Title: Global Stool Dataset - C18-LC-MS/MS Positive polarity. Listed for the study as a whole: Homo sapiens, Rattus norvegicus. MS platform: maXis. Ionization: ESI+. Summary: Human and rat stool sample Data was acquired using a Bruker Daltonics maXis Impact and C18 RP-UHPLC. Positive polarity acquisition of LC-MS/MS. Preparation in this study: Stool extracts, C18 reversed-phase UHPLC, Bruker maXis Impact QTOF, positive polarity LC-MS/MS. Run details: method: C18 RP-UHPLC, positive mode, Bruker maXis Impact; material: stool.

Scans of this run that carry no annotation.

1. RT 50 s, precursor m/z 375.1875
{"x": [98.024, 102.057, 116.073, 129.100, 181.059, 197.127, 199.071, 201.124, 216.097, 355.192],
 "ab": [661, 631, 568, 542, 651, 661, 734, 584, 999, 610]}

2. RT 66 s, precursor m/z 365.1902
{"x": [120.079, 132.103, 136.076, 146.061, 156.080, 188.068, 199.143, 245.148, 281.148, 309.181],
 "ab": [717, 553, 687, 558, 528, 999, 525, 843, 558, 768]}

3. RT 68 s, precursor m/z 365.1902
{"x": [120.081, 128.108, 132.100, 157.133, 186.109, 187.109, 188.091, 203.136, 281.152, 309.180],
 "ab": [520, 722, 999, 568, 540, 596, 652, 827, 669, 675]}

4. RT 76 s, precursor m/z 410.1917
{"x": [120.082, 136.074, 146.061, 165.054, 181.054, 182.081, 201.123, 234.067, 249.156, 408.159],
 "ab": [735, 999, 352, 523, 352, 370, 500, 392, 374, 345]}

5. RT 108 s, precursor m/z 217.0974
{"x": [116.064, 127.056, 130.065, 143.075, 144.081, 145.084, 155.060, 170.067, 172.073, 217.101],
 "ab": [53, 51, 133, 135, 999, 179, 48, 49, 47, 46]}

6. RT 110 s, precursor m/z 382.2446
{"x": [110.071, 120.083, 138.066, 166.088, 173.127, 178.132, 216.037, 223.155, 237.054, 325.194],
 "ab": [999, 474, 314, 261, 196, 314, 196, 462, 302, 200]}

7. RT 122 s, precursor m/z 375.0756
{"x": [144.078, 152.998, 159.086, 171.010, 189.020, 217.092, 233.011, 251.071, 269.081, 295.061],
 "ab": [362, 917, 447, 999, 569, 410, 524, 400, 420, 604]}

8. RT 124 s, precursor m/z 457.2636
{"x": [173.095, 185.167, 195.075, 215.137, 223.072, 229.156, 235.054, 245.113, 250.123, 295.154],
 "ab": [204, 185, 289, 170, 293, 185, 190, 999, 139, 181]}

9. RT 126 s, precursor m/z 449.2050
{"x": [120.081, 158.097, 173.124, 201.124, 203.102, 233.093, 238.136, 255.136, 295.154, 449.199],
 "ab": [327, 272, 268, 342, 276, 232, 268, 242, 232, 999]}

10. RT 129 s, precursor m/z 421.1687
{"x": [102.052, 120.081, 159.073, 166.086, 171.074, 188.071, 235.044, 403.157, 419.177, 421.168],
 "ab": [105, 196, 124, 191, 102, 129, 137, 245, 120, 999]}

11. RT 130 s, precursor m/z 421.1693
{"x": [120.080, 159.088, 166.087, 170.059, 188.068, 189.089, 302.095, 347.124, 361.146, 421.170],
 "ab": [109, 111, 167, 130, 121, 120, 107, 140, 115, 999]}

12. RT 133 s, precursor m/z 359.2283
{"x": [101.072, 102.056, 138.090, 141.067, 160.072, 182.130, 183.112, 197.131, 199.105, 203.037],
 "ab": [355, 422, 415, 374, 438, 718, 999, 381, 367, 374]}

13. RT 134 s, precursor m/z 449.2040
{"x": [136.079, 159.088, 173.132, 187.106, 189.087, 201.124, 204.075, 230.121, 235.106, 449.201],
 "ab": [245, 247, 320, 212, 341, 245, 191, 209, 191, 999]}

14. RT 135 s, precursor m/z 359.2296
{"x": [102.055, 110.071, 138.092, 152.109, 178.075, 182.130, 183.113, 196.147, 201.123, 267.114],
 "ab": [224, 324, 295, 226, 222, 618, 999, 232, 694, 245]}

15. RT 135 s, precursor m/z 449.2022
{"x": [120.081, 136.073, 160.076, 173.130, 201.124, 246.118, 279.132, 394.124, 447.195, 449.200],
 "ab": [294, 200, 272, 174, 175, 205, 205, 159, 250, 999]}

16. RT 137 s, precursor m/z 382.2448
{"x": [110.070, 171.147, 178.134, 181.089, 194.038, 223.155, 234.125, 237.059, 248.131, 252.141],
 "ab": [999, 329, 659, 379, 343, 686, 354, 508, 258, 265]}

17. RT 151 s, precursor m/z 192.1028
{"x": [106.067, 107.074, 108.082, 132.079, 134.060, 135.055, 148.077, 149.083, 150.090, 192.103],
 "ab": [348, 156, 201, 147, 487, 154, 140, 393, 787, 999]}

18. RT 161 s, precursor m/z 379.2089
{"x": [114.092, 136.076, 150.091, 160.098, 200.131, 213.157, 216.124, 217.154, 259.165, 295.165],
 "ab": [999, 145, 182, 142, 144, 140, 347, 228, 476, 164]}

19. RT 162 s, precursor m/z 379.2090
{"x": [114.092, 115.094, 150.093, 160.095, 198.113, 213.162, 216.124, 217.156, 259.166, 295.168],
 "ab": [999, 127, 115, 131, 164, 158, 356, 209, 314, 191]}

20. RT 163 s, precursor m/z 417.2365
{"x": [102.059, 130.085, 132.102, 143.119, 158.099, 159.090, 169.061, 187.073, 189.123, 201.124],
 "ab": [358, 614, 544, 686, 418, 340, 331, 333, 447, 999]}

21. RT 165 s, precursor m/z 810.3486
{"x": [116.072, 129.055, 146.083, 156.067, 171.066, 189.077, 271.129, 289.141, 290.143, 435.199],
 "ab": [291, 106, 87, 176, 89, 93, 489, 999, 145, 98]}

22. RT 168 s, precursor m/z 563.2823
{"x": [173.127, 187.109, 217.119, 286.138, 398.187, 434.203, 435.198, 518.258, 560.237, 563.281],
 "ab": [44, 49, 45, 48, 46, 98, 51, 53, 42, 999]}

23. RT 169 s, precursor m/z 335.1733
{"x": [120.081, 150.067, 162.068, 202.098, 203.102, 204.114, 220.110, 247.119, 265.129, 335.170],
 "ab": [167, 522, 106, 999, 149, 492, 454, 209, 429, 360]}

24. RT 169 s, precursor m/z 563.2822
{"x": [120.085, 159.095, 187.107, 201.128, 203.103, 235.111, 245.109, 315.163, 561.270, 563.282],
 "ab": [83, 73, 90, 79, 82, 79, 97, 87, 85, 999]}

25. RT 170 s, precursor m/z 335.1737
{"x": [120.082, 150.068, 162.066, 202.098, 203.103, 204.114, 220.109, 247.120, 265.130, 335.173],
 "ab": [150, 491, 87, 999, 95, 508, 437, 236, 590, 340]}

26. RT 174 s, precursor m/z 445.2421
{"x": [173.129, 201.123, 215.135, 217.118, 229.118, 247.112, 355.198, 384.211, 385.217, 445.236],
 "ab": [315, 420, 248, 355, 324, 356, 213, 283, 229, 999]}

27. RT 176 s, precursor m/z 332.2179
{"x": [150.065, 173.128, 187.145, 202.096, 204.114, 220.110, 228.162, 233.150, 265.129, 330.177],
 "ab": [676, 791, 872, 999, 678, 608, 587, 872, 999, 493]}

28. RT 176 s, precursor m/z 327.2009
{"x": [120.080, 130.085, 148.076, 169.133, 175.087, 176.090, 194.118, 197.097, 215.139, 243.147],
 "ab": [174, 172, 387, 190, 733, 173, 999, 198, 447, 188]}

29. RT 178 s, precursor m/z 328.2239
{"x": [120.082, 126.056, 136.079, 175.086, 185.167, 194.122, 215.139, 228.160, 267.115, 268.115],
 "ab": [195, 202, 224, 185, 331, 317, 999, 275, 180, 173]}

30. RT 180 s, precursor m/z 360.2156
{"x": [120.082, 132.103, 143.118, 185.163, 197.129, 201.125, 229.116, 235.077, 243.135, 299.055],
 "ab": [381, 546, 342, 368, 748, 999, 417, 436, 764, 907]}

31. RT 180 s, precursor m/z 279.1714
{"x": [103.055, 120.082, 121.083, 149.023, 149.108, 152.069, 234.115, 261.087],
 "ab": [199, 999, 135, 40, 52, 55, 52, 62]}

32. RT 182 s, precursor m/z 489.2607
{"x": [102.058, 143.119, 203.100, 213.088, 215.137, 230.111, 231.098, 231.171, 241.087, 259.092],
 "ab": [363, 347, 312, 409, 601, 310, 999, 550, 336, 669]}

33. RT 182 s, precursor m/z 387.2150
{"x": [111.056, 120.083, 129.101, 136.076, 157.061, 163.039, 173.128, 215.138, 229.156, 387.213],
 "ab": [526, 109, 131, 123, 656, 162, 176, 110, 135, 999]}

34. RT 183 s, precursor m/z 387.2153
{"x": [111.055, 155.081, 157.061, 173.129, 200.072, 205.106, 215.141, 226.120, 385.222, 387.214],
 "ab": [687, 214, 917, 121, 118, 106, 187, 103, 160, 999]}

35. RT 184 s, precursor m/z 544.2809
{"x": [136.078, 170.099, 186.126, 228.098, 240.104, 242.119, 245.116, 274.159, 356.166, 385.189],
 "ab": [493, 413, 520, 392, 464, 999, 411, 474, 455, 527]}

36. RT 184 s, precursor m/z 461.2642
{"x": [116.071, 120.081, 173.129, 185.166, 187.147, 199.183, 201.123, 203.101, 213.161, 245.115],
 "ab": [335, 377, 999, 654, 410, 320, 744, 350, 343, 333]}

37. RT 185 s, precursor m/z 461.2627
{"x": [130.050, 173.130, 185.167, 187.145, 199.183, 200.143, 201.124, 215.143, 231.097, 251.101],
 "ab": [270, 999, 266, 592, 213, 227, 432, 296, 216, 195]}

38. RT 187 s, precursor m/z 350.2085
{"x": [120.081, 130.087, 136.076, 159.114, 182.082, 193.099, 200.129, 207.148, 217.132, 350.211],
 "ab": [497, 466, 999, 590, 253, 498, 358, 223, 275, 508]}

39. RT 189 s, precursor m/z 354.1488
{"x": [120.081, 130.065, 136.077, 150.055, 152.071, 159.113, 163.087, 207.076, 225.085, 249.105],
 "ab": [534, 365, 840, 567, 533, 999, 459, 357, 419, 387]}

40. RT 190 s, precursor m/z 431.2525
{"x": [143.119, 159.077, 173.129, 187.109, 197.130, 200.140, 201.125, 215.138, 229.118, 243.135],
 "ab": [729, 716, 940, 994, 757, 780, 999, 795, 861, 999]}

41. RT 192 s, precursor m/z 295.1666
{"x": [91.055, 107.051, 118.067, 119.051, 136.076, 137.081, 148.084, 175.080, 219.067, 228.185],
 "ab": [105, 69, 135, 227, 999, 92, 61, 62, 64, 76]}

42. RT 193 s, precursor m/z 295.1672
{"x": [91.055, 119.051, 120.082, 131.068, 136.076, 137.079, 174.088, 248.137, 249.109, 251.082],
 "ab": [101, 274, 220, 108, 999, 116, 103, 103, 102, 122]}

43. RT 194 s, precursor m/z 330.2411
{"x": [110.072, 128.109, 136.079, 170.061, 171.150, 173.129, 185.081, 185.163, 212.136, 282.150],
 "ab": [316, 451, 324, 389, 999, 690, 284, 368, 293, 253]}

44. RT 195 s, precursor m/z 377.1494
{"x": [172.088, 198.066, 200.083, 216.080, 243.089, 244.093, 359.134, 377.150],
 "ab": [238, 68, 91, 105, 999, 148, 52, 284]}

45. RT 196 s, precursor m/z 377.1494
{"x": [120.081, 172.087, 190.093, 198.067, 200.084, 216.078, 243.090, 244.092, 359.140, 377.149],
 "ab": [69, 230, 59, 114, 90, 91, 999, 147, 78, 313]}

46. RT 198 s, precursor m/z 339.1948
{"x": [120.083, 126.056, 177.102, 192.105, 193.104, 194.120, 210.115, 255.136, 256.140, 339.194],
 "ab": [574, 461, 272, 999, 338, 298, 621, 466, 210, 622]}

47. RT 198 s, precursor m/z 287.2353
{"x": [107.050, 129.072, 130.088, 154.161, 159.091, 170.099, 172.171, 199.184, 217.193, 287.235],
 "ab": [190, 196, 566, 712, 250, 344, 274, 436, 999, 898]}

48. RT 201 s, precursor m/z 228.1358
{"x": [145.063, 153.059, 154.066, 155.065, 180.070, 181.077, 182.080, 199.089, 200.092, 209.073],
 "ab": [46, 61, 516, 134, 43, 999, 134, 530, 154, 71]}

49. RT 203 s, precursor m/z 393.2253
{"x": [128.108, 136.077, 198.115, 212.129, 216.124, 230.141, 231.171, 273.184, 309.182, 339.193],
 "ab": [999, 127, 69, 88, 90, 200, 141, 237, 246, 72]}

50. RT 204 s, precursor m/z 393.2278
{"x": [128.109, 129.110, 136.077, 164.107, 212.129, 227.177, 230.139, 231.173, 273.184, 309.183],
 "ab": [999, 74, 84, 141, 113, 106, 295, 264, 299, 227]}

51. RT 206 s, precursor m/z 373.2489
{"x": [129.067, 132.104, 141.068, 152.108, 196.146, 197.130, 214.157, 215.141, 224.142, 245.187],
 "ab": [275, 279, 196, 168, 746, 999, 388, 555, 192, 158]}

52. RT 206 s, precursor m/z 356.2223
{"x": [120.081, 130.065, 136.077, 137.026, 141.105, 150.059, 152.071, 200.139, 231.033, 299.058],
 "ab": [196, 281, 233, 224, 207, 197, 267, 302, 199, 999]}

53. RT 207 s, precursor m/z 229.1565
{"x": [110.072, 119.087, 130.065, 154.065, 155.066, 181.078, 182.081, 199.089, 200.092, 209.071],
 "ab": [141, 97, 112, 497, 249, 999, 140, 427, 193, 145]}

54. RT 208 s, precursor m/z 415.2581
{"x": [120.083, 127.051, 129.103, 136.044, 138.093, 150.059, 159.092, 216.100, 229.157, 230.160],
 "ab": [233, 380, 436, 247, 492, 252, 329, 327, 999, 243]}

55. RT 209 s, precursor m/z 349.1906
{"x": [150.068, 202.099, 204.116, 205.116, 211.096, 220.111, 247.121, 265.132, 347.179, 349.190],
 "ab": [804, 999, 527, 220, 232, 489, 234, 633, 224, 485]}

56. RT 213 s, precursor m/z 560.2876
{"x": [157.134, 173.129, 185.129, 201.126, 215.142, 300.157, 316.229, 516.293, 517.296, 560.287],
 "ab": [242, 154, 217, 252, 150, 237, 188, 366, 138, 999]}

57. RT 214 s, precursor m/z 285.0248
{"x": [92.051, 108.046, 109.049, 130.018, 132.017, 156.014, 157.016, 158.011],
 "ab": [214, 920, 107, 173, 50, 999, 96, 42]}

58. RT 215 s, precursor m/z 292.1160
{"x": [119.018, 130.067, 131.070, 155.072, 157.077, 174.105, 175.106, 177.098, 233.092, 292.113],
 "ab": [521, 775, 59, 44, 162, 999, 103, 46, 57, 166]}

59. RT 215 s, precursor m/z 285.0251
{"x": [92.051, 108.047, 109.048, 130.019, 132.016, 156.014, 157.016, 182.021],
 "ab": [202, 999, 52, 166, 45, 857, 59, 45]}

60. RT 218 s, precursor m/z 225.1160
{"x": [111.094, 117.075, 119.089, 137.097, 138.080, 139.091, 154.067, 160.082, 181.079, 199.088],
 "ab": [95, 113, 135, 139, 148, 126, 422, 97, 999, 777]}
